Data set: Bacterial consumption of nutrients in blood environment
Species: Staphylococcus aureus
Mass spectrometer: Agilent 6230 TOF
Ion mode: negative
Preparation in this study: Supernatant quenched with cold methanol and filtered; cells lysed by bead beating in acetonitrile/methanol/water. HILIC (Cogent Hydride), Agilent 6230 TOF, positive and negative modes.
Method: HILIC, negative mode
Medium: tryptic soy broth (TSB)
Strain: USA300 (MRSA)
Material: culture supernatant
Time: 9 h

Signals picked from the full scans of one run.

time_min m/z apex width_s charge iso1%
9.51 895.331 5.6e3 11 1 50
9.51 575.239 5.4e3 8 - -
9.51 585.300 5.3e3 12 - -
9.53 522.231 1.7e4 8 1 35
9.53 851.363 1.4e4 8 1 57
9.53 873.345 8.3e3 9 1 67
9.53 1021.620 6.4e3 15 - -
9.53 438.233 6.2e3 10 - -
9.53 585.226 6.1e3 9 - -
9.56 976.547 7.5e3 15 1 64
9.58 494.228 4.6e4 10 1 26
9.58 370.122 3.8e4 11 - -
9.58 513.266 1.4e4 8 - -
9.58 314.087 1.2e4 8 - -
9.58 433.118 1.0e4 13 - -
9.58 392.105 9.9e3 10 - -
9.58 1037.997 7.2e3 40 - -
9.59 324.115 2.2e4 10 - -
9.59 490.240 2.1e4 8 - -
9.59 516.211 1.4e4 10 1 26
9.59 491.234 7.5e3 6 - -
9.59 329.147 6.2e3 23 - -
9.59 460.092 5.4e3 6 - -
9.61 314.088 1.3e4 12 - -
9.61 455.101 7.7e3 12 - -
9.61 382.113 7.0e3 10 - -
9.63 387.112 1.6e4 11 1 21
9.63 579.206 1.2e4 10 1 36
9.63 581.218 1.1e4 11 - -
9.63 377.084 1.1e4 11 1 26
9.63 495.298 6.2e3 37 - -
9.68 235.074 1.2e4 10 - -
9.68 639.181 9.8e3 11 1 47
9.68 809.295 8.5e3 10 1 44
9.69 571.197 3.7e4 9 1 28
9.69 810.435 2.3e4 11 1 48
9.69 787.313 2.1e4 8 1 39
9.69 420.173 1.3e4 15 - -
9.69 831.277 8.0e3 8 1 45
9.69 707.168 6.3e3 9 - -
9.69 587.171 5.7e3 8 - -
9.71 491.181 9.3e3 10 - -
9.71 629.155 8.6e3 10 1 42
9.71 325.087 6.9e3 9 - -
9.73 445.186 3.7e4 19 1 22
9.73 297.098 2.1e4 30 - -
9.73 600.297 8.3e3 11 1 37
9.73 513.149 6.7e3 21 - -
9.73 912.427 5.5e3 6 1 50
9.73 334.031 5.5e3 18 - -
9.74 253.093 1.8e4 17 - -
9.74 461.199 6.4e3 11 - -
9.74 490.221 5.3e3 8 - -
9.76 475.192 2.7e4 36 1 26
9.76 116.927 1.3e4 123 - -
9.76 499.175 7.0e3 35 - -
9.76 323.081 6.0e3 11 - -
9.78 333.029 1.9e4 28 - -
9.78 881.472 1.3e4 15 1 49
9.78 207.087 1.1e4 18 - -
9.78 447.000 5.7e3 33 - -
9.78 63.982 5.6e3 121 - -
9.78 311.024 5.4e3 81 - -
9.78 289.114 5.3e3 10 - -
9.79 158.990 1.4e4 226 - -
9.79 343.160 7.4e3 13 - -
9.81 90.135 7.2e3 12 - -
9.81 1145.580 6.1e3 15 1 70
9.81 1099.575 5.3e3 17 1 73
9.83 1135.552 1.3e4 15 1 63
9.83 350.100 9.5e3 22 - -
9.84 234.104 1.2e4 19 - -
9.86 473.202 2.7e4 31 1 30
9.88 365.035 5.4e3 37 - -
9.89 755.357 1.1e4 15 1 42
9.89 555.259 6.8e3 11 - -
9.93 323.134 1.3e4 18 - -
9.94 548.195 2.7e4 9 1 27
9.94 570.178 9.6e3 10 1 34
9.94 614.227 5.7e3 13 1 42
9.96 336.114 6.0e3 5 - -
9.98 300.092 1.1e4 16 - -
9.99 273.075 3.8e4 15 1 19
9.99 452.250 1.5e4 10 1 34
9.99 385.133 8.7e3 14 - -
9.99 550.179 6.0e3 8 - -
9.99 177.065 5.7e3 54 - -
10.01 329.145 1.3e4 11 - -
10.01 365.128 1.0e4 12 - -
10.01 283.102 9.8e3 19 - -
10.01 357.133 8.6e3 19 - -
10.01 509.042 7.3e3 62 - -
10.01 252.095 6.2e3 6 - -
10.01 668.304 6.0e3 21 - -
10.01 674.278 5.4e3 9 - -
10.03 363.143 9.1e3 24 1 33
10.03 482.188 9.0e3 5 - -
10.03 438.233 6.3e3 16 - -
10.06 129.975 1.5e4 47 - -
10.06 447.193 9.3e3 7 - -
10.06 321.127 7.3e3 20 - -
10.06 224.999 5.6e3 12 - -
10.08 389.116 4.1e4 25 1 17
10.08 311.100 3.3e4 40 1 17
10.08 65.999 9.0e3 47 - -
10.08 574.316 6.3e3 22 - -
10.09 142.927 1.2e4 65 - -
10.09 589.311 7.4e3 74 - -
10.09 513.225 7.0e3 26 - -
10.09 111.867 6.5e3 7 - -
10.09 124.954 5.8e3 98 - -
10.09 417.167 5.4e3 15 - -
10.09 240.090 5.3e3 42 - -
10.11 193.074 7.0e3 23 - -
10.11 138.860 6.4e3 87 - -
10.13 894.388 1.0e4 12 - -
10.14 307.066 4.3e4 13 - -
10.14 904.416 8.5e3 13 1 61
10.14 231.046 7.8e3 12 - -
10.14 308.074 7.4e3 18 - -
10.14 209.972 6.8e3 15 - -
10.14 220.070 5.4e3 31 - -
10.14 256.067 5.4e3 15 - -
10.16 836.429 3.3e4 13 1 54
10.16 145.923 2.5e4 113 - -
10.16 229.046 1.9e4 15 - -
10.16 686.268 1.4e4 12 1 43
10.16 935.518 1.4e4 11 1 50
10.16 696.294 1.2e4 10 1 37
10.16 431.172 1.0e4 12 1 40
10.16 866.407 6.5e3 11 1 47
10.16 764.283 5.8e3 12 1 50
10.16 754.255 5.7e3 10 - -
10.18 413.130 6.5e3 14 - -
10.18 888.388 6.3e3 11 1 50
10.18 574.321 5.8e3 51 - -
10.19 447.210 1.5e4 10 1 31
10.19 479.191 5.3e3 20 - -
10.21 393.153 1.5e4 13 1 22
10.21 409.182 1.2e4 16 - -
10.21 357.167 1.1e4 5 - -
10.21 360.107 9.4e3 45 - -
10.21 335.106 9.3e3 14 - -
10.21 525.230 6.0e3 13 1 38
10.23 366.091 2.6e4 17 1 22
10.23 252.097 1.4e4 14 - -
10.23 1021.616 7.2e3 6 - -
10.24 477.171 4.4e4 13 1 26
10.24 601.276 1.6e4 12 1 34
10.24 380.135 5.7e3 13 - -
10.26 598.283 2.6e4 10 1 34
10.26 291.070 7.1e3 21 - -
10.28 223.082 4.5e4 18 1 14
10.28 112.937 1.9e4 132 - -
10.28 571.496 1.1e4 56 - -
10.28 239.981 9.3e3 128 - -
10.28 290.072 7.5e3 20 - -
10.28 127.014 6.4e3 154 - -
10.29 573.318 1.3e4 72 - -
10.29 240.093 5.9e3 64 - -
10.31 238.985 9.5e3 91 - -
10.31 355.006 8.6e3 66 - -
10.31 684.256 7.4e3 12 1 47
10.31 864.397 5.9e3 10 1 51
10.33 115.920 1.7e4 77 - -
10.33 1165.809 1.3e4 15 1 66
10.33 694.279 6.0e3 15 - -
10.33 381.135 5.2e3 16 - -
10.34 566.255 5.8e3 11 - -
10.36 146.922 7.8e3 79 - -
10.36 983.993 7.4e3 138 - -
10.36 111.868 7.0e3 12 - -
10.36 420.997 6.1e3 98 - -
10.36 268.036 5.9e3 28 - -
10.36 1055.875 5.3e3 64 - -
10.38 92.927 2.5e4 84 - -
10.38 349.126 1.2e4 10 - -
10.38 379.139 1.2e4 11 - -
10.38 495.301 9.6e3 58 - -
10.38 182.030 9.3e3 55 - -
10.38 357.131 8.3e3 29 - -
10.39 136.862 4.2e4 102 - -
10.39 208.932 2.6e4 54 - -
10.39 327.071 1.2e4 13 - -
10.39 209.972 8.9e3 57 - -
10.39 488.984 5.5e3 95 - -
10.39 228.901 5.4e3 69 - -
10.41 142.978 1.5e4 100 - -
10.41 463.182 1.4e4 22 1 37
10.41 1065.925 1.2e4 72 - -
10.41 157.009 1.0e4 90 - -
10.41 133.923 8.9e3 76 - -
10.41 1038.003 6.1e3 17 - -
10.43 81.978 2.0e4 87 - -
10.43 94.924 1.7e4 86 - -
10.43 218.962 9.9e3 57 - -
10.43 365.034 6.1e3 11 - -
10.43 162.911 5.4e3 68 - -
10.44 286.949 3.0e4 44 1 18
10.44 146.964 1.8e4 21 - -
